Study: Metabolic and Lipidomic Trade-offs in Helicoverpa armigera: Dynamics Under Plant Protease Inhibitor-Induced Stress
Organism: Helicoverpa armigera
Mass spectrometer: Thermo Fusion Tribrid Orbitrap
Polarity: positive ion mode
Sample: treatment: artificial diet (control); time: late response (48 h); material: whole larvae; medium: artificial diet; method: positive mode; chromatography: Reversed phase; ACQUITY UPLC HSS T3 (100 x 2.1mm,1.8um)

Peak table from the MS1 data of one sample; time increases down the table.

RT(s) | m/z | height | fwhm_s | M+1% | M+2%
108 | 806.5470 | 1.5e5 | 9 | 45 | -
108 | 299.2562 | 1.5e5 | 15 | 20 | -
108 | 1019.5283 | 1.4e5 | 14 | 44 | -
108 | 504.2685 | 1.3e5 | 22 | 21 | 93
108 | 281.2455 | 1.3e5 | 13 | - | -
108 | 1065.5333 | 9.8e4 | 13 | - | -
108 | 426.2585 | 9.0e4 | 18 | - | -
108 | 536.2952 | 8.7e4 | 16 | - | -
108 | 534.3155 | 5.5e4 | 18 | - | -
108 | 414.3550 | 5.3e4 | 9 | - | -
108 | 336.3084 | 5.3e4 | 18 | - | -
108 | 650.1949 | 4.9e4 | 13 | - | -
108 | 654.4534 | 4.6e4 | 53 | - | -
108 | 818.5467 | 4.0e4 | 7 | - | -
108 | 467.3336 | 3.8e4 | 47 | - | -
110 | 478.3183 | 3.1e5 | 13 | 40 | -
110 | 291.2299 | 2.2e5 | 29 | 26 | -
110 | 844.5623 | 2.0e5 | 7 | 40 | -
110 | 407.2875 | 1.9e5 | 13 | 29 | -
110 | 286.3084 | 1.9e5 | 13 | 24 | -
110 | 408.3921 | 1.5e5 | 27 | 29 | -
110 | 362.3239 | 1.3e5 | 11 | - | -
110 | 502.2876 | 1.3e5 | 18 | - | -
110 | 458.2636 | 1.0e5 | 17 | - | -
110 | 361.2298 | 7.8e4 | 13 | - | -
110 | 473.2631 | 7.6e4 | 18 | - | -
110 | 355.2219 | 7.3e4 | 13 | - | -
110 | 395.2279 | 6.5e4 | 11 | - | -
110 | 567.2465 | 6.4e4 | 26 | - | -
110 | 429.2692 | 6.1e4 | 9 | - | -
110 | 824.5363 | 5.3e4 | 7 | - | -
110 | 465.1408 | 5.0e4 | 7 | - | -
110 | 341.3026 | 4.9e4 | 11 | - | -
110 | 320.2853 | 4.7e4 | 40 | - | -
110 | 842.5467 | 4.7e4 | 11 | - | -
112 | 528.3024 | 7.0e5 | 13 | 25 | -
112 | 344.3134 | 5.0e5 | 11 | 19 | -
112 | 379.2540 | 3.7e5 | 13 | 23 | -
112 | 464.2740 | 2.5e5 | 17 | 23 | -
112 | 344.2771 | 2.3e5 | 26 | 20 | -
112 | 429.3657 | 1.8e5 | 9 | 27 | -
112 | 491.2738 | 1.6e5 | 18 | 26 | -
112 | 544.2762 | 1.6e5 | 13 | 47 | -
112 | 371.3241 | 1.4e5 | 11 | - | -
112 | 531.2658 | 1.1e5 | 17 | - | -
112 | 280.2615 | 8.6e4 | 17 | - | -
112 | 437.3711 | 8.4e4 | 13 | - | -
112 | 489.3112 | 7.3e4 | 58 | - | -
112 | 393.3060 | 6.6e4 | 9 | - | -
112 | 510.2785 | 6.2e4 | 20 | - | -
112 | 582.2074 | 4.9e4 | 26 | - | -
112 | 752.5108 | 3.7e4 | 9 | - | -
113 | 372.3082 | 5.2e5 | 13 | 23 | -
113 | 509.2840 | 4.6e5 | 15 | 23 | -
113 | 397.1982 | 4.3e5 | 20 | 25 | -
113 | 358.3290 | 4.2e5 | 11 | 22 | -
113 | 328.3186 | 2.3e5 | 18 | 22 | -
113 | 263.1259 | 2.0e5 | 18 | 18 | -
113 | 588.2248 | 1.3e5 | 24 | - | -
113 | 298.2720 | 9.8e4 | 17 | - | -
113 | 315.1931 | 9.6e4 | 13 | - | -
113 | 269.2092 | 8.7e4 | 51 | - | -
113 | 395.2743 | 6.5e4 | 36 | - | -
113 | 708.4848 | 5.3e4 | 9 | - | -
113 | 656.2118 | 4.5e4 | 29 | - | -
113 | 429.0858 | 4.2e4 | 55 | - | -
113 | 502.3703 | 4.2e4 | 24 | - | -
113 | 660.4306 | 3.9e4 | 15 | - | -
115 | 267.1700 | 2.2e5 | 11 | - | -
115 | 419.1800 | 1.8e5 | 15 | 34 | -
115 | 497.3054 | 6.4e4 | 22 | - | -
115 | 340.2280 | 4.5e4 | 9 | - | -
115 | 384.3081 | 4.2e4 | 17 | - | -
115 | 401.2360 | 4.1e4 | 13 | - | -
115 | 506.2849 | 3.8e4 | 15 | - | -
117 | 393.2584 | 7.1e5 | 20 | 26 | -
117 | 409.2323 | 3.7e5 | 17 | 21 | 8
117 | 369.2722 | 3.6e5 | 13 | 21 | -
117 | 832.5626 | 3.0e5 | 9 | 48 | -
117 | 830.5470 | 1.9e5 | 8 | 40 | -
117 | 435.1538 | 1.4e5 | 15 | 37 | -
117 | 495.3002 | 9.6e4 | 6 | - | -
117 | 969.5881 | 8.0e4 | 9 | 50 | -
117 | 391.2540 | 7.6e4 | 13 | - | -
117 | 830.4891 | 7.0e4 | 8 | - | -
117 | 287.2196 | 5.8e4 | 56 | - | -
117 | 424.3604 | 5.2e4 | 13 | - | -
117 | 550.3107 | 4.8e4 | 13 | - | -
117 | 421.2913 | 4.4e4 | 17 | - | -
117 | 1015.5939 | 4.2e4 | 17 | - | -
119 | 353.2661 | 5.8e5 | 18 | 24 | -
119 | 812.5364 | 4.8e5 | 9 | 53 | 11
119 | 316.2824 | 3.5e5 | 13 | 24 | -
119 | 584.2898 | 1.9e5 | 13 | 29 | -
119 | 476.3103 | 1.8e5 | 11 | - | -
119 | 987.6351 | 1.4e5 | 9 | 60 | -
119 | 395.2876 | 8.8e4 | 11 | - | -
119 | 468.3863 | 7.2e4 | 17 | - | -
119 | 886.5720 | 6.1e4 | 7 | - | -
119 | 828.5313 | 6.1e4 | 7 | - | -
